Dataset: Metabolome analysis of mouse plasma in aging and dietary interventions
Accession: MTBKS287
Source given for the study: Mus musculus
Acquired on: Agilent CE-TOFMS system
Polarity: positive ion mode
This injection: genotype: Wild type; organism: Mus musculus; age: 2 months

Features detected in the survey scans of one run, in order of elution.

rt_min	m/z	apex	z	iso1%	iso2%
16.65	162.996	3.2e3	-	-	-
16.66	68.021	4.3e3	-	-	-
16.66	66.870	3.6e3	-	-	-
16.66	197.229	2.4e3	-	-	-
16.67	66.230	8.0e3	-	-	-
16.67	107.069	4.2e3	-	-	-
16.67	93.050	3.8e3	-	-	-
16.68	129.033	7.3e3	-	-	-
16.73	297.245	2.5e3	-	-	-
16.75	162.991	5.3e3	-	-	-
16.75	135.023	4.1e3	-	-	-
16.75	165.015	2.9e3	-	-	-
16.75	67.361	2.6e3	-	-	-
16.75	87.081	2.6e3	-	-	-
16.75	111.991	2.4e3	-	-	-
16.75	164.985	2.3e3	-	-	-
16.75	195.025	2.2e3	-	-	-
16.76	66.362	6.3e3	-	-	-
16.76	66.733	4.0e3	-	-	-
16.76	122.059	2.6e3	-	-	-
16.76	101.009	2.3e3	-	-	-
16.77	66.029	8.8e3	-	-	-
16.77	66.653	4.3e3	-	-	-
16.79	66.535	5.1e3	-	-	-
16.81	129.033	6.9e3	-	-	-
16.83	67.247	2.9e3	-	-	-
16.84	66.832	3.8e3	-	-	-
16.84	68.076	2.6e3	-	-	-
16.84	197.224	2.2e3	-	-	-
16.85	67.002	3.2e3	-	-	-
16.85	64.016	3.1e3	-	-	-
16.85	148.098	2.8e3	-	-	-
16.86	64.942	2.2e3	-	-	-
16.87	65.996	8.7e3	-	-	-
16.87	68.021	4.0e3	-	-	-
16.87	93.054	3.8e3	-	-	-
16.87	107.072	3.6e3	-	-	-
16.88	93.050	3.8e3	-	-	-
16.88	67.238	2.8e3	-	-	-
16.90	97.172	4.0e3	-	-	-
16.91	153.035	6.8e3	-	-	-
16.91	165.063	6.2e3	-	-	-
16.91	182.033	3.3e3	-	-	-
16.94	152.053	5.5e3	-	-	-
16.95	67.190	3.3e3	-	-	-
16.96	169.059	5.0e3	-	-	-
16.97	66.502	5.3e3	-	-	-
16.97	130.051	4.1e3	-	-	-
16.97	217.040	3.0e3	-	-	-
17.00	66.799	3.7e3	-	-	-
17.00	84.963	2.8e3	-	-	-
17.03	67.427	2.4e3	-	-	-
17.04	64.933	2.2e3	-	-	-
17.06	66.413	5.9e3	-	-	-
17.07	66.314	6.8e3	-	-	-
17.07	66.681	4.1e3	-	-	-
17.07	297.239	2.8e3	-	-	-
17.07	83.149	2.7e3	-	-	-
17.08	68.997	5.1e3	-	-	-
17.09	138.053	2.3e3	-	-	-
17.10	116.996	5.8e3	-	-	-
17.10	165.014	2.5e3	-	-	-
17.10	101.009	2.3e3	-	-	-
17.11	64.016	2.8e3	-	-	-
17.14	153.031	6.8e3	-	-	-
17.14	107.072	3.9e3	-	-	-
17.14	182.033	3.2e3	-	-	-
17.16	66.709	4.0e3	-	-	-
17.16	267.229	2.2e3	-	-	-
17.17	129.029	6.9e3	-	-	-
17.17	425.220	6.7e3	-	-	-
17.17	147.071	5.6e3	-	-	-
17.17	93.050	4.1e3	-	-	-
17.17	135.028	3.4e3	-	-	-
17.17	67.598	2.3e3	-	-	-
17.18	67.342	2.7e3	-	-	-
17.18	297.245	2.7e3	-	-	-
17.19	153.035	6.3e3	-	-	-
17.19	84.959	2.4e3	-	-	-
17.20	162.990	4.0e3	-	-	-
17.21	107.069	3.8e3	-	-	-
17.25	66.427	5.6e3	-	-	-
17.25	150.063	4.9e3	-	-	-
17.26	104.071	7.7e3	-	-	-
17.26	170.042	3.5e3	-	-	-
17.27	87.080	2.6e3	-	-	-
17.28	83.149	2.5e3	-	-	-
17.31	66.559	4.7e3	-	-	-
17.31	107.069	3.3e3	-	-	-
17.31	64.980	2.8e3	-	-	-
17.31	385.298	2.3e3	-	-	-
17.34	135.028	2.9e3	-	-	-
17.34	162.078	2.2e3	-	-	-
17.36	66.277	7.1e3	-	-	-
17.36	241.035	6.0e3	-	-	-
17.36	68.021	4.2e3	-	-	-
17.37	241.029	6.4e3	-	-	-
17.39	64.016	3.0e3	-	-	-
17.39	84.962	2.8e3	-	-	-
17.39	385.291	2.7e3	-	-	-
17.39	293.126	2.5e3	-	-	-
17.40	162.995	4.0e3	-	-	-
17.41	66.917	3.3e3	-	-	-
17.45	385.298	2.4e3	-	-	-
17.46	64.019	2.9e3	-	-	-
17.48	177.105	5.2e3	-	-	-
17.49	66.230	8.2e3	-	-	-
17.51	101.009	2.2e3	-	-	-
17.53	66.681	4.3e3	-	-	-
17.53	67.356	2.4e3	-	-	-
17.56	67.389	2.5e3	-	-	-
17.57	66.469	5.5e3	-	-	-
17.57	66.747	3.9e3	-	-	-
17.61	66.253	7.9e3	-	-	-
17.64	182.033	3.2e3	-	-	-
17.65	107.073	3.7e3	-	-	-
17.65	165.015	2.3e3	-	-	-
17.66	376.235	5.2e3	-	-	-
17.66	297.239	2.8e3	-	-	-
17.67	68.020	4.0e3	-	-	-
17.68	197.229	2.2e3	-	-	-
17.69	288.263	6.3e3	1	29	-
17.69	147.042	4.5e3	-	-	-
17.69	67.185	3.5e3	-	-	-
17.69	117.010	2.6e3	-	-	-
17.71	129.029	7.4e3	-	-	-
17.71	66.983	3.1e3	-	-	-
17.71	97.211	2.5e3	-	-	-
17.74	67.371	2.5e3	-	-	-
17.74	137.032	2.2e3	-	-	-
17.77	165.058	6.9e3	-	-	-
17.77	66.432	5.7e3	-	-	-
17.77	93.050	4.4e3	-	-	-
17.77	84.961	2.9e3	-	-	-
17.77	64.019	2.7e3	-	-	-
17.78	66.517	5.1e3	-	-	-
17.78	87.080	2.9e3	-	-	-
17.79	66.785	3.8e3	-	-	-
17.80	64.975	2.6e3	-	-	-
17.80	164.985	2.3e3	-	-	-
17.80	67.536	2.2e3	-	-	-
17.83	65.982	9.0e3	-	-	-
17.83	129.033	7.1e3	-	-	-
17.83	66.488	5.4e3	-	-	-
17.84	257.148	8.2e3	-	-	-
17.84	140.071	6.7e3	-	-	-
17.85	274.163	5.6e3	-	-	-
17.86	66.851	3.8e3	-	-	-
17.88	66.804	3.6e3	-	-	-
17.88	67.200	3.2e3	-	-	-
17.88	457.353	2.8e3	-	-	-
17.89	66.024	8.4e3	-	-	-
17.89	107.069	4.5e3	-	-	-
17.89	67.337	2.5e3	-	-	-
17.89	197.224	2.2e3	-	-	-
17.91	129.033	6.1e3	-	-	-
17.93	147.047	4.4e3	-	-	-
17.94	68.998	5.5e3	-	-	-
17.94	297.239	2.8e3	-	-	-
17.95	385.291	2.4e3	-	-	-
17.96	97.171	7.8e3	-	-	-
17.98	66.634	4.7e3	-	-	-
17.98	107.069	3.8e3	-	-	-
17.98	67.262	2.8e3	-	-	-
17.98	183.211	2.5e3	-	-	-
17.99	165.058	6.0e3	-	-	-
17.99	175.109	3.7e3	-	-	-
17.99	64.951	2.2e3	-	-	-
18.00	66.281	7.6e3	-	-	-
18.00	66.672	4.4e3	-	-	-
18.00	67.517	2.2e3	-	-	-
18.01	66.493	5.2e3	-	-	-
18.01	68.021	4.3e3	-	-	-
18.01	162.996	3.3e3	-	-	-
18.01	64.017	3.2e3	-	-	-
18.01	182.033	3.0e3	-	-	-
18.03	66.230	8.0e3	-	-	-
18.03	66.606	4.7e3	-	-	-
18.03	68.017	4.6e3	-	-	-
18.04	66.719	4.0e3	-	-	-
18.04	107.073	3.4e3	-	-	-
18.04	67.560	2.2e3	-	-	-
18.08	135.024	3.5e3	-	-	-
18.08	64.016	3.1e3	-	-	-
18.09	197.229	2.3e3	-	-	-
18.11	425.213	6.8e3	-	-	-
18.11	182.033	3.2e3	-	-	-
18.11	83.149	2.8e3	-	-	-
18.13	107.069	4.5e3	-	-	-
18.13	147.041	3.8e3	-	-	-
18.13	429.320	2.5e3	-	-	-
18.14	385.299	2.3e3	-	-	-
18.15	425.220	6.6e3	-	-	-
18.15	116.986	4.2e3	-	-	-
18.15	67.026	3.3e3	-	-	-
18.15	267.229	2.3e3	-	-	-
18.16	68.068	3.0e3	-	-	-
18.16	67.503	2.2e3	-	-	-
18.18	64.985	2.6e3	-	-	-
18.19	297.245	2.6e3	-	-	-
18.20	147.046	4.0e3	-	-	-
18.20	67.432	2.3e3	-	-	-
18.21	66.422	5.9e3	-	-	-
18.23	135.028	3.5e3	-	-	-
18.24	134.045	8.1e3	-	-	-
18.25	93.050	4.3e3	-	-	-
18.25	182.038	3.1e3	-	-	-
18.26	66.291	7.1e3	-	-	-
18.26	162.996	3.6e3	-	-	-
18.27	144.104	8.7e3	-	-	-
18.27	153.036	7.1e3	-	-	-
18.27	166.076	2.6e3	-	-	-
18.28	144.100	8.6e3	-	-	-
18.29	66.662	4.2e3	-	-	-
18.29	147.071	2.2e3	-	-	-
18.30	129.033	7.0e3	-	-	-
18.30	68.016	4.5e3	-	-	-
18.30	147.041	4.0e3	-	-	-
18.31	118.087	3.6e3	-	-	-
18.33	377.330	3.3e3	-	-	-
18.34	66.710	4.3e3	-	-	-
18.35	129.029	7.5e3	-	-	-
18.35	288.255	5.6e3	-	-	-
18.36	369.301	4.6e3	-	-	-
18.36	68.019	3.6e3	-	-	-
18.36	67.356	2.5e3	-	-	-
18.37	135.023	4.0e3	-	-	-
18.37	195.019	2.5e3	-	-	-
18.38	162.991	4.6e3	-	-	-
18.39	68.998	5.7e3	-	-	-
18.39	165.007	2.4e3	-	-	-
18.40	68.023	3.9e3	-	-	-
18.40	214.555	2.7e3	-	-	-
18.41	66.974	3.2e3	-	-	-
18.41	67.385	2.5e3	-	-	-
18.41	67.408	2.4e3	-	-	-
18.43	427.092	4.6e3	1	18	-
18.45	147.041	4.2e3	-	-	-
18.48	182.033	3.4e3	-	-	-
18.49	66.875	3.4e3	-	-	-
18.50	165.015	2.4e3	-	-	-
18.50	164.985	2.2e3	-	-	-
18.51	66.282	7.2e3	-	-	-
18.51	97.212	2.5e3	-	-	-
18.54	457.346	2.6e3	-	-	-
18.55	197.229	2.4e3	-	-	-
18.56	147.046	4.6e3	-	-	-
18.56	93.054	3.8e3	-	-	-
18.56	107.069	3.4e3	-	-	-
18.56	377.323	3.0e3	-	-	-
18.57	64.017	3.3e3	-	-	-
18.58	153.031	7.5e3	-	-	-
18.58	129.033	6.5e3	-	-	-
18.60	107.073	3.4e3	-	-	-
18.60	161.054	2.5e3	-	-	-
18.61	385.291	2.6e3	-	-	-
18.61	64.793	2.2e3	-	-	-
18.66	162.991	4.3e3	-	-	-
18.66	68.022	3.9e3	-	-	-
18.67	153.035	7.1e3	-	-	-
18.68	135.028	3.4e3	-	-	-
18.68	182.033	3.3e3	-	-	-
18.68	67.617	2.2e3	-	-	-
18.70	297.246	2.8e3	-	-	-
18.71	425.220	6.7e3	-	-	-
18.73	66.029	8.9e3	-	-	-
18.74	107.069	4.0e3	-	-	-
18.76	97.203	4.6e3	-	-	-
18.77	83.149	2.7e3	-	-	-
18.78	129.033	6.9e3	-	-	-
18.78	166.059	3.1e3	-	-	-
18.78	64.975	2.8e3	-	-	-
18.80	425.213	6.2e3	-	-	-
18.80	135.024	3.0e3	-	-	-
18.80	267.235	2.3e3	-	-	-
18.81	385.298	2.4e3	-	-	-
18.81	51.106	2.4e3	-	-	-
18.84	147.046	4.3e3	-	-	-
18.84	64.016	2.8e3	-	-	-
18.85	66.361	6.7e3	-	-	-
18.85	93.050	4.1e3	-	-	-
18.85	67.021	3.2e3	-	-	-
18.86	107.073	3.6e3	-	-	-
18.88	129.029	6.9e3	-	-	-
18.90	204.032	3.5e3	-	-	-
18.93	252.015	2.2e3	-	-	-
18.94	153.035	7.4e3	-	-	-
18.94	162.991	6.2e3	-	-	-
18.94	84.961	4.2e3	-	-	-
18.94	101.009	2.5e3	-	-	-
18.94	195.018	2.4e3	-	-	-
18.97	68.017	4.0e3	-	-	-
18.97	107.073	3.6e3	-	-	-
18.98	147.041	4.4e3	-	-	-
18.99	66.493	5.4e3	-	-	-
18.99	93.052	3.9e3	-	-	-
19.00	66.399	5.9e3	-	-	-
19.00	135.028	3.5e3	-	-	-
19.00	67.332	2.6e3	-	-	-
19.01	297.239	2.7e3	-	-	-
19.03	425.219	7.2e3	-	-	-
19.03	66.841	3.7e3	-	-	-
19.03	84.073	2.2e3	-	-	-
19.05	129.033	7.3e3	-	-	-
19.06	97.212	2.6e3	-	-	-
19.07	205.080	2.3e3	-	-	-
19.08	66.282	7.5e3	-	-	-
19.08	66.427	5.7e3	-	-	-
19.08	147.046	4.1e3	-	-	-
19.09	66.254	7.5e3	-	-	-
19.09	197.224	2.4e3	-	-	-
19.10	129.029	6.8e3	-	-	-
19.11	68.018	4.0e3	-	-	-
19.11	297.245	2.8e3	-	-	-
19.11	87.080	2.7e3	-	-	-
19.13	165.063	6.7e3	-	-	-
19.13	84.963	2.8e3	-	-	-
19.14	84.959	3.4e3	-	-	-
19.14	137.032	2.5e3	-	-	-
19.15	64.017	3.3e3	-	-	-
19.16	107.069	3.8e3	-	-	-
19.17	66.282	7.4e3	-	-	-
19.18	116.996	5.2e3	-	-	-
19.19	153.031	7.4e3	-	-	-
19.19	68.024	4.5e3	-	-	-
19.20	83.150	2.8e3	-	-	-
19.23	135.028	3.4e3	-	-	-
19.24	66.029	8.9e3	-	-	-
19.24	425.213	6.8e3	-	-	-
19.24	66.587	4.7e3	-	-	-
19.25	66.362	6.5e3	-	-	-
19.25	66.432	6.0e3	-	-	-
19.25	67.536	2.2e3	-	-	-
19.26	129.033	7.5e3	-	-	-
19.26	107.073	4.0e3	-	-	-
19.26	64.980	2.7e3	-	-	-
19.28	164.985	2.3e3	-	-	-
19.29	425.220	7.2e3	-	-	-
19.30	307.086	5.2e3	2	30	-
19.31	68.018	4.0e3	-	-	-
19.31	66.879	3.5e3	-	-	-
19.31	64.960	2.3e3	-	-	-
19.37	66.385	6.1e3	-	-	-
19.38	116.996	5.3e3	-	-	-
19.38	84.961	3.1e3	-	-	-
19.38	165.008	2.7e3	-	-	-
19.38	67.531	2.2e3	-	-	-
19.39	162.991	4.6e3	-	-	-
19.40	66.230	8.3e3	-	-	-
19.40	385.291	2.5e3	-	-	-
19.43	129.029	6.7e3	-	-	-
19.43	66.681	4.2e3	-	-	-
19.43	66.945	3.0e3	-	-	-
19.43	67.418	2.3e3	-	-	-
19.45	67.233	2.8e3	-	-	-
19.46	66.446	6.1e3	-	-	-
19.46	162.996	3.9e3	-	-	-
19.46	84.077	2.4e3	-	-	-
19.47	425.213	6.6e3	-	-	-
19.47	129.033	6.5e3	-	-	-
19.49	219.096	2.4e3	-	-	-
19.51	116.996	5.5e3	-	-	-
19.53	67.333	2.6e3	-	-	-
19.54	67.380	2.4e3	-	-	-
19.56	219.061	4.0e3	-	-	-
19.57	64.020	2.9e3	-	-	-
19.58	68.072	2.6e3	-	-	-
19.59	147.041	4.6e3	-	-	-
19.59	107.069	3.6e3	-	-	-
19.59	297.245	2.6e3	-	-	-
19.60	67.484	2.3e3	-	-	-
19.61	385.291	2.6e3	-	-	-
19.63	66.230	8.3e3	-	-	-
19.64	93.051	4.2e3	-	-	-
19.65	165.014	2.5e3	-	-	-
19.67	297.239	2.9e3	-	-	-
19.68	66.277	7.4e3	-	-	-
19.68	66.832	3.7e3	-	-	-
19.70	67.408	2.3e3	-	-	-
19.71	67.503	2.3e3	-	-	-
19.74	107.073	3.8e3	-	-	-
19.74	67.332	2.6e3	-	-	-
19.74	67.456	2.3e3	-	-	-
19.75	129.033	7.4e3	-	-	-
19.76	297.245	2.5e3	-	-	-
19.77	457.353	3.2e3	-	-	-
19.78	66.723	4.5e3	-	-	-
19.81	66.813	3.7e3	-	-	-
19.81	421.355	2.5e3	-	-	-
19.83	66.253	8.0e3	-	-	-
19.83	129.029	7.2e3	-	-	-
19.83	69.000	5.1e3	-	-	-
19.83	68.023	4.0e3	-	-	-
19.83	267.235	2.2e3	-	-	-
19.85	66.230	8.6e3	-	-	-
19.86	135.024	3.5e3	-	-	-
19.86	101.009	2.2e3	-	-	-
19.88	83.149	2.7e3	-	-	-
19.89	425.220	6.7e3	-	-	-
19.89	66.343	6.6e3	-	-	-
